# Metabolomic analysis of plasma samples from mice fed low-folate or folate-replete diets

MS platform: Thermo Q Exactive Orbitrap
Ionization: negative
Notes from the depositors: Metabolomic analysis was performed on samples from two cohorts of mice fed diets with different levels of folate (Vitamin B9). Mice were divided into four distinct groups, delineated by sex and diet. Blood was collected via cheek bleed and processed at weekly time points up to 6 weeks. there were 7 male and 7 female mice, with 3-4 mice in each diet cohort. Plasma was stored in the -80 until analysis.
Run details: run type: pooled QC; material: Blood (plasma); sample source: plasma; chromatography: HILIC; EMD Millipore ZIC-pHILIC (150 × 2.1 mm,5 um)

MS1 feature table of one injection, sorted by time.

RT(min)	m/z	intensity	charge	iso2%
8.08	132.031	1.9e5	-	-
8.08	438.986	8.9e4	-	-
8.08	367.106	7.9e4	-	-
8.08	259.130	2.7e4	-	-
8.08	225.089	2.6e4	-	-
8.10	137.987	6.2e4	-	-
8.10	177.077	3.6e4	-	-
8.10	436.859	3.5e4	-	-
8.10	94.984	3.4e4	-	-
8.10	217.031	3.3e4	-	-
8.10	869.518	3.0e4	-	-
8.10	244.120	3.0e4	-	-
8.10	516.962	2.7e4	-	-
8.12	301.105	6.2e4	-	-
8.12	254.016	4.2e4	-	-
8.12	201.125	3.7e4	-	-
8.12	328.926	3.4e4	-	-
8.12	231.088	2.8e4	-	-
8.12	437.989	2.4e4	-	-
8.13	174.955	2.2e5	-	-
8.13	310.903	1.9e5	-	-
8.13	155.947	1.8e5	1	-
8.13	134.974	8.1e4	-	-
8.13	293.892	8.0e4	-	-
8.13	323.080	5.9e4	-	-
8.13	206.950	4.3e4	-	-
8.13	94.978	3.8e4	-	-
8.13	333.996	3.0e4	-	-
8.15	194.940	1.4e5	-	-
8.15	162.961	1.4e5	-	-
8.15	386.974	9.3e4	-	-
8.15	156.956	6.6e4	-	-
8.15	174.963	5.5e4	-	-
8.15	203.093	5.3e4	-	-
8.15	195.076	4.9e4	-	-
8.15	311.902	4.7e4	-	-
8.15	234.933	4.3e4	-	-
8.15	347.059	3.9e4	-	-
8.15	204.031	3.7e4	-	-
8.15	146.083	3.7e4	-	-
